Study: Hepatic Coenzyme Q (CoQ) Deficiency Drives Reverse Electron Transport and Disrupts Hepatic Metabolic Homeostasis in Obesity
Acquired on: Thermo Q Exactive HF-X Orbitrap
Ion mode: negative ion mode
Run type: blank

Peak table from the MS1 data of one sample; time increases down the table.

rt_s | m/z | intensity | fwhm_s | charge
773 | 156.997 | 4.8e4 | 12 | -
773 | 237.916 | 4.7e4 | 9 | -
773 | 177.949 | 4.5e4 | 9 | -
773 | 316.889 | 4.3e4 | 6 | -
773 | 260.953 | 4.1e4 | 9 | -
773 | 239.911 | 4.1e4 | 9 | -
773 | 158.993 | 4.0e4 | 41 | -
773 | 318.885 | 3.8e4 | 6 | -
773 | 235.920 | 3.6e4 | 10 | -
773 | 175.953 | 3.5e4 | 10 | -
773 | 200.986 | 3.5e4 | 9 | -
773 | 179.945 | 3.5e4 | 6 | -
773 | 100.968 | 3.1e4 | 13 | -
773 | 198.990 | 3.0e4 | 24 | -
773 | 103.004 | 2.9e4 | 7 | -
773 | 294.887 | 2.7e4 | 9 | -
773 | 158.939 | 2.6e4 | 9 | -
773 | 298.933 | 2.5e4 | 6 | -
773 | 216.924 | 2.5e4 | 176 | -
773 | 100.969 | 2.1e4 | 10 | -
773 | 374.860 | 2.0e4 | 6 | -
773 | 147.030 | 1.8e4 | 10 | -
773 | 372.865 | 1.7e4 | 12 | -
773 | 92.977 | 1.5e4 | 41 | -
773 | 258.957 | 1.3e4 | 22 | -
773 | 256.922 | 1.1e4 | 7 | -
773 | 143.992 | 1.1e4 | 23 | -
773 | 315.893 | 1.1e4 | 7 | -
773 | 295.941 | 9.7e3 | 18 | -
773 | 297.937 | 9.1e3 | 6 | -
773 | 241.907 | 8.9e3 | 6 | -
773 | 262.949 | 8.9e3 | 6 | -
773 | 138.946 | 8.5e3 | 146 | -
773 | 550.927 | 8.3e3 | 64 | -
773 | 316.951 | 8.2e3 | 22 | -
773 | 174.913 | 8.1e3 | 75 | -
773 | 143.035 | 5.5e3 | 13 | -
774 | 239.872 | 4.9e4 | 7 | -
774 | 136.967 | 4.2e4 | 200 | -
774 | 133.014 | 4.0e4 | 9 | -
774 | 162.894 | 3.6e4 | 7 | -
774 | 159.894 | 2.6e4 | 7 | -
774 | 160.893 | 2.5e4 | 10 | -
774 | 156.895 | 2.2e4 | 7 | -
774 | 318.848 | 1.6e4 | 7 | -
774 | 158.893 | 1.4e4 | 7 | -
774 | 315.928 | 1.3e4 | 12 | -
775 | 242.873 | 4.2e4 | 7 | -
775 | 195.051 | 1.2e4 | 17 | -
775 | 164.896 | 1.2e4 | 12 | -
775 | 88.988 | 1.1e4 | 10 | -
777 | 156.944 | 3.8e4 | 12 | -
777 | 200.945 | 3.0e4 | 9 | -
777 | 255.881 | 2.7e4 | 21 | -
777 | 118.942 | 2.1e4 | 7 | -
777 | 282.948 | 1.6e4 | 7 | -
777 | 276.931 | 1.5e4 | 10 | -
777 | 195.914 | 1.1e4 | 7 | -
777 | 492.990 | 9.5e3 | 45 | -
777 | 274.891 | 8.5e3 | 10 | -
777 | 94.957 | 8.1e3 | 13 | -
777 | 430.835 | 7.6e3 | 14 | -
777 | 378.934 | 7.0e3 | 16 | -
777 | 183.103 | 6.9e3 | 15 | -
778 | 274.879 | 5.2e4 | 12 | 1
778 | 428.838 | 1.5e4 | 19 | -
778 | 100.926 | 1.4e4 | 16 | -
778 | 187.906 | 9.9e3 | 44 | -
778 | 351.868 | 9.3e3 | 20 | -
778 | 368.920 | 8.1e3 | 35 | -
778 | 178.963 | 7.3e3 | 9 | -
778 | 333.858 | 7.1e3 | 13 | -
778 | 440.949 | 6.9e3 | 39 | -
778 | 145.914 | 6.7e3 | 9 | -
780 | 196.905 | 4.1e4 | 12 | 1
780 | 314.930 | 4.0e4 | 12 | -
780 | 144.916 | 2.7e4 | 19 | -
780 | 176.895 | 2.6e4 | 12 | -
780 | 237.953 | 2.4e4 | 12 | -
780 | 177.903 | 1.6e4 | 10 | -
780 | 141.921 | 1.3e4 | 15 | -
780 | 136.892 | 7.0e3 | 7 | -
780 | 400.868 | 6.9e3 | 26 | -
780 | 163.088 | 6.8e3 | 55 | -
780 | 279.233 | 5.9e3 | 13 | -
781 | 273.891 | 4.1e4 | 19 | -
781 | 270.889 | 3.0e4 | 13 | -
781 | 134.895 | 2.0e4 | 10 | -
781 | 218.942 | 9.6e3 | 10 | -
781 | 139.015 | 9.1e3 | 173 | -
781 | 193.911 | 8.7e3 | 13 | -
781 | 316.936 | 6.5e3 | 44 | -
781 | 207.927 | 6.3e3 | 42 | -
781 | 145.087 | 6.0e3 | 15 | -
781 | 264.161 | 6.0e3 | 10 | -
783 | 156.944 | 5.1e4 | 9 | -
783 | 78.959 | 1.1e4 | 52 | -
783 | 86.000 | 7.2e3 | 50 | -
783 | 97.931 | 5.3e3 | 9 | -
783 | 91.030 | 4.9e3 | 26 | -
784 | 198.991 | 2.1e4 | 15 | -
784 | 417.323 | 7.2e3 | 22 | -
784 | 313.898 | 5.4e3 | 16 | -
786 | 172.916 | 1.6e4 | 29 | -
786 | 178.973 | 7.6e3 | 25 | -
786 | 175.955 | 7.4e3 | 12 | -
786 | 234.983 | 5.0e3 | 15 | -
787 | 358.946 | 1.2e4 | 75 | -
787 | 244.906 | 1.1e4 | 39 | -
787 | 116.935 | 8.9e3 | 48 | -
787 | 157.872 | 7.9e3 | 20 | -
787 | 141.078 | 7.3e3 | 26 | -
787 | 95.014 | 6.1e3 | 26 | -
789 | 276.943 | 1.2e4 | 48 | -
789 | 136.937 | 1.2e4 | 55 | -
789 | 172.833 | 1.0e4 | 16 | -
789 | 380.928 | 8.0e3 | 38 | -
789 | 480.876 | 6.3e3 | 37 | -
789 | 95.025 | 6.2e3 | 25 | -
789 | 170.046 | 5.0e3 | 16 | -
790 | 137.061 | 5.5e3 | 9 | -
791 | 172.999 | 1.8e4 | 37 | -
793 | 296.931 | 6.0e3 | 15 | -
796 | 177.984 | 7.1e3 | 42 | -
797 | 279.233 | 4.9e3 | 24 | -
799 | 198.966 | 1.4e4 | 79 | -
799 | 197.093 | 1.2e4 | 138 | -
799 | 130.088 | 6.2e3 | 42 | -
799 | 398.873 | 5.5e3 | 29 | -
799 | 123.020 | 5.0e3 | 16 | -
799 | 122.968 | 4.9e3 | 12 | -
800 | 159.010 | 1.0e4 | 140 | -
800 | 83.036 | 6.7e3 | 9 | -
800 | 216.830 | 5.5e3 | 18 | -
800 | 180.042 | 5.2e3 | 13 | -
802 | 362.903 | 6.0e3 | 15 | -
802 | 271.946 | 5.9e3 | 26 | -
802 | 340.002 | 5.6e3 | 28 | -
803 | 173.042 | 6.3e3 | 21 | -
803 | 241.120 | 5.5e3 | 19 | -
809 | 274.952 | 6.1e3 | 29 | -
809 | 198.999 | 5.8e3 | 35 | -
810 | 336.964 | 1.9e4 | 40 | -
810 | 157.872 | 8.8e3 | 16 | -
810 | 528.798 | 6.2e3 | 16 | -
810 | 252.891 | 5.7e3 | 6 | -
810 | 316.928 | 5.4e3 | 12 | -
812 | 194.877 | 9.4e3 | 9 | -
812 | 83.033 | 5.0e3 | 13 | -
816 | 140.987 | 1.3e4 | 10 | -
816 | 172.918 | 1.2e4 | 10 | -
818 | 94.998 | 1.6e4 | 25 | -
818 | 434.932 | 5.1e3 | 6 | -
819 | 146.966 | 2.6e4 | 28 | -
819 | 164.978 | 1.0e4 | 113 | -
819 | 137.987 | 8.3e3 | 148 | -
819 | 476.854 | 8.2e3 | 11 | -
819 | 114.980 | 7.7e3 | 9 | -
819 | 394.851 | 7.5e3 | 12 | -
819 | 173.119 | 6.7e3 | 55 | -
819 | 550.779 | 5.9e3 | 7 | -
819 | 161.885 | 5.5e3 | 15 | -
821 | 194.940 | 1.1e4 | 129 | -
821 | 492.886 | 6.1e3 | 22 | -
822 | 140.987 | 1.9e4 | 36 | -
822 | 391.908 | 1.1e4 | 53 | -
822 | 157.872 | 7.7e3 | 7 | -
822 | 186.078 | 6.4e3 | 51 | -
822 | 72.993 | 6.2e3 | 19 | -
822 | 240.876 | 6.1e3 | 29 | -
822 | 129.020 | 5.1e3 | 14 | -
824 | 163.909 | 6.7e3 | 17 | -
824 | 159.103 | 5.3e3 | 24 | -
824 | 224.804 | 5.0e3 | 11 | -
825 | 105.936 | 9.2e3 | 127 | -
825 | 288.909 | 6.9e3 | 65 | -
826 | 94.957 | 8.4e3 | 38 | -
828 | 173.082 | 1.9e4 | 22 | -
828 | 203.853 | 1.7e4 | 60 | -
828 | 140.925 | 1.3e4 | 18 | -
828 | 94.930 | 1.3e4 | 18 | -
828 | 95.031 | 1.2e4 | 19 | -
828 | 216.829 | 8.1e3 | 31 | -
829 | 235.954 | 4.6e4 | 12 | -
829 | 172.917 | 2.1e4 | 42 | -
829 | 372.974 | 9.5e3 | 14 | -
829 | 371.869 | 8.3e3 | 55 | -
829 | 150.948 | 8.2e3 | 13 | -
829 | 95.014 | 8.1e3 | 98 | -
829 | 216.830 | 7.3e3 | 11 | -
829 | 175.061 | 7.3e3 | 27 | -
829 | 160.893 | 7.1e3 | 8 | -
829 | 434.932 | 6.2e3 | 5 | -
829 | 194.869 | 6.0e3 | 29 | -
831 | 116.900 | 5.1e4 | 47 | -
831 | 157.872 | 8.9e3 | 16 | -
832 | 135.030 | 6.6e3 | 31 | -
833 | 172.875 | 9.0e3 | 157 | -
833 | 292.767 | 7.8e3 | 46 | -
833 | 476.854 | 7.5e3 | 19 | -
833 | 181.960 | 5.4e3 | 35 | -
835 | 254.961 | 5.8e4 | 144 | -
835 | 156.945 | 5.6e4 | 66 | -
835 | 256.961 | 5.2e4 | 148 | -
835 | 156.999 | 2.8e4 | 151 | -
835 | 262.908 | 2.7e4 | 122 | -
835 | 328.879 | 2.2e4 | 90 | -
835 | 241.217 | 1.2e4 | 33 | -
835 | 137.028 | 1.1e4 | 88 | -
835 | 233.982 | 9.0e3 | 23 | -
835 | 185.118 | 8.3e3 | 34 | -
835 | 200.945 | 7.8e3 | 19 | -
835 | 264.161 | 6.8e3 | 39 | -
835 | 130.088 | 6.1e3 | 17 | -
835 | 237.916 | 5.5e3 | 14 | -
836 | 182.989 | 3.5e4 | 106 | -
836 | 197.998 | 1.4e4 | 70 | -
836 | 340.002 | 1.2e4 | 9 | -
836 | 187.101 | 9.7e3 | 36 | -
836 | 207.927 | 9.2e3 | 34 | -
836 | 528.878 | 8.9e3 | 11 | -
836 | 313.897 | 7.9e3 | 11 | -
836 | 314.894 | 7.6e3 | 14 | -
836 | 98.025 | 5.2e3 | 19 | -
839 | 141.109 | 1.2e4 | 19 | -
839 | 172.833 | 1.1e4 | 19 | -
839 | 257.961 | 9.8e3 | 140 | -
839 | 163.088 | 7.1e3 | 28 | -
839 | 294.179 | 7.0e3 | 28 | -
839 | 312.914 | 6.9e3 | 12 | -
840 | 178.984 | 2.8e4 | 56 | -
840 | 218.922 | 1.1e4 | 93 | -
840 | 175.955 | 1.0e4 | 24 | -
840 | 144.067 | 9.7e3 | 51 | -
840 | 247.985 | 9.4e3 | 38 | -
840 | 134.047 | 9.1e3 | 48 | -
841 | 173.962 | 1.4e4 | 26 | -
841 | 240.876 | 6.6e3 | 7 | -
841 | 234.158 | 6.1e3 | 7 | -
841 | 95.985 | 5.5e3 | 11 | -
843 | 180.924 | 1.2e4 | 34 | -
843 | 157.916 | 8.4e3 | 104 | -
843 | 212.075 | 7.3e3 | 85 | -
846 | 140.986 | 2.3e4 | 34 | -
846 | 172.917 | 1.9e4 | 27 | -
846 | 161.885 | 5.6e3 | 13 | -
846 | 354.925 | 4.9e3 | 8 | -
847 | 156.943 | 1.9e4 | 32 | -
847 | 78.959 | 7.7e3 | 63 | -
847 | 169.087 | 5.5e3 | 24 | -
849 | 86.000 | 5.3e3 | 10 | -
850 | 416.899 | 1.0e4 | 36 | -
850 | 338.941 | 9.0e3 | 13 | -
850 | 362.903 | 7.8e3 | 44 | -
850 | 198.999 | 6.5e3 | 19 | -
850 | 234.983 | 6.3e3 | 6 | -
850 | 134.986 | 5.5e3 | 16 | -
850 | 296.937 | 5.5e3 | 7 | -
852 | 95.031 | 7.9e3 | 21 | -
852 | 562.960 | 7.3e3 | 19 | -
852 | 157.872 | 7.2e3 | 21 | -
852 | 173.118 | 7.0e3 | 39 | -
852 | 219.999 | 5.1e3 | 9 | -
853 | 140.925 | 1.2e4 | 21 | -
853 | 94.930 | 1.1e4 | 21 | -
853 | 162.894 | 6.3e3 | 11 | -
855 | 146.966 | 1.9e4 | 17 | -
855 | 234.929 | 1.3e4 | 76 | -
855 | 267.091 | 1.1e4 | 108 | -
855 | 175.962 | 9.4e3 | 106 | -
855 | 168.981 | 5.8e3 | 13 | -
856 | 216.946 | 1.0e4 | 13 | -
856 | 233.982 | 7.8e3 | 20 | -
856 | 258.987 | 7.8e3 | 60 | -
857 | 213.186 | 8.2e3 | 51 | -
857 | 270.889 | 8.2e3 | 14 | -
857 | 173.046 | 6.1e3 | 11 | -
859 | 140.987 | 1.6e4 | 14 | -
859 | 186.077 | 6.1e3 | 20 | -
859 | 180.042 | 6.0e3 | 7 | -
860 | 147.030 | 7.2e3 | 20 | -
861 | 96.936 | 1.2e4 | 108 | -
861 | 141.109 | 8.4e3 | 10 | -
864 | 222.915 | 3.3e4 | 104 | -
864 | 185.118 | 6.2e3 | 7 | -
864 | 105.959 | 5.4e3 | 10 | -
866 | 172.916 | 1.8e4 | 45 | -
866 | 172.833 | 7.1e3 | 10 | -
866 | 83.036 | 5.8e3 | 23 | -
867 | 315.927 | 1.0e4 | 11 | -
869 | 238.946 | 2.8e4 | 109 | -
869 | 294.765 | 1.5e4 | 77 | -
869 | 417.322 | 9.5e3 | 85 | -
869 | 162.894 | 9.4e3 | 58 | -
869 | 217.999 | 9.2e3 | 28 | -
869 | 272.922 | 8.9e3 | 82 | -
869 | 86.000 | 8.7e3 | 13 | -
869 | 101.981 | 6.9e3 | 33 | -
869 | 217.120 | 6.9e3 | 44 | -
869 | 135.045 | 6.7e3 | 21 | -
869 | 135.030 | 5.5e3 | 10 | -
869 | 322.863 | 5.5e3 | 16 | -
870 | 159.015 | 1.4e4 | 72 | -
870 | 174.913 | 9.9e3 | 55 | -
870 | 486.869 | 7.2e3 | 30 | -
871 | 157.872 | 8.7e3 | 20 | -
873 | 159.887 | 2.2e4 | 32 | -
873 | 176.818 | 1.1e4 | 54 | -
873 | 296.931 | 8.0e3 | 40 | -
874 | 246.848 | 1.2e4 | 57 | -
874 | 274.952 | 1.1e4 | 75 | -
874 | 137.072 | 8.6e3 | 61 | -
874 | 562.961 | 7.6e3 | 17 | -
876 | 298.901 | 2.0e4 | 69 | -
876 | 214.798 | 1.8e4 | 46 | -
876 | 178.816 | 1.8e4 | 59 | -
876 | 334.778 | 1.5e4 | 110 | -
876 | 140.925 | 1.3e4 | 7 | -
876 | 172.833 | 1.3e4 | 7 | -
876 | 141.108 | 1.3e4 | 11 | -
876 | 94.930 | 1.3e4 | 7 | -
876 | 216.828 | 9.1e3 | 15 | -
876 | 338.942 | 7.3e3 | 10 | -
877 | 141.048 | 2.2e4 | 42 | -
877 | 236.759 | 2.2e4 | 45 | -
877 | 251.839 | 2.1e4 | 127 | -
877 | 173.000 | 2.0e4 | 21 | -
877 | 217.061 | 1.4e4 | 34 | -
877 | 95.031 | 1.2e4 | 14 | -
877 | 207.927 | 8.5e3 | 10 | -
877 | 159.103 | 7.8e3 | 24 | -
877 | 112.041 | 5.8e3 | 8 | -
877 | 363.964 | 4.9e3 | 11 | -
878 | 225.796 | 4.3e4 | 132 | -
878 | 134.973 | 3.7e4 | 144 | -
878 | 238.878 | 3.4e4 | 104 | -
878 | 120.017 | 2.8e4 | 148 | -
878 | 207.830 | 2.5e4 | 108 | -
878 | 212.800 | 1.8e4 | 114 | -
878 | 323.971 | 1.3e4 | 109 | -
878 | 147.030 | 1.1e4 | 21 | -
878 | 187.101 | 8.6e3 | 53 | -
878 | 71.014 | 8.1e3 | 28 | -
878 | 181.960 | 8.0e3 | 11 | -
878 | 258.987 | 7.0e3 | 18 | -
878 | 169.087 | 6.6e3 | 8 | -
878 | 163.088 | 6.5e3 | 25 | -
878 | 150.948 | 5.8e3 | 21 | -
880 | 94.947 | 8.7e3 | 148 | -
881 | 94.997 | 1.7e4 | 19 | -
881 | 202.988 | 7.6e3 | 13 | -
883 | 192.879 | 2.6e4 | 126 | -
883 | 185.082 | 7.4e3 | 18 | -
883 | 253.217 | 7.3e3 | 48 | -
884 | 116.899 | 4.0e4 | 85 | -
884 | 212.835 | 3.1e4 | 128 | -
884 | 138.860 | 2.8e4 | 96 | -
884 | 118.897 | 2.2e4 | 95 | -
884 | 338.774 | 1.8e4 | 38 | -
884 | 180.935 | 1.7e4 | 46 | -
884 | 227.794 | 1.6e4 | 15 | -
884 | 470.837 | 1.4e4 | 32 | -
884 | 224.804 | 1.1e4 | 17 | -
884 | 528.879 | 1.1e4 | 46 | -
884 | 391.908 | 9.5e3 | 25 | -
884 | 270.857 | 9.1e3 | 99 | -
884 | 86.000 | 8.9e3 | 7 | -
884 | 268.851 | 8.2e3 | 72 | -
884 | 296.763 | 8.2e3 | 65 | -
884 | 258.957 | 7.5e3 | 33 | -
884 | 264.161 | 7.1e3 | 37 | -
884 | 148.950 | 7.1e3 | 22 | -
884 | 256.938 | 7.0e3 | 26 | -
885 | 214.833 | 3.0e4 | 111 | -
885 | 78.919 | 1.3e4 | 36 | -
885 | 292.767 | 1.1e4 | 66 | -
885 | 157.872 | 1.0e4 | 10 | -
885 | 173.119 | 9.4e3 | 29 | -
885 | 240.876 | 8.2e3 | 14 | -
885 | 139.015 | 6.9e3 | 10 | -
887 | 216.796 | 9.7e3 | 64 | -
888 | 97.976 | 1.0e4 | 61 | -
888 | 241.218 | 8.6e3 | 31 | -
890 | 114.936 | 2.5e4 | 96 | -
890 | 138.946 | 9.7e3 | 66 | -
890 | 163.908 | 6.3e3 | 25 | -
891 | 156.944 | 4.8e4 | 33 | -
891 | 178.984 | 3.6e4 | 24 | -
891 | 336.776 | 2.4e4 | 111 | -
891 | 146.909 | 2.3e4 | 141 | -
891 | 201.855 | 1.9e4 | 51 | -
891 | 338.894 | 1.8e4 | 18 | -
891 | 80.012 | 1.7e4 | 30 | -
891 | 173.962 | 1.6e4 | 44 | -
891 | 207.927 | 1.3e4 | 8 | -
891 | 137.028 | 1.1e4 | 46 | -
891 | 371.869 | 9.8e3 | 19 | -
891 | 196.867 | 9.1e3 | 29 | -
891 | 119.062 | 9.1e3 | 29 | -
891 | 262.955 | 8.6e3 | 30 | -
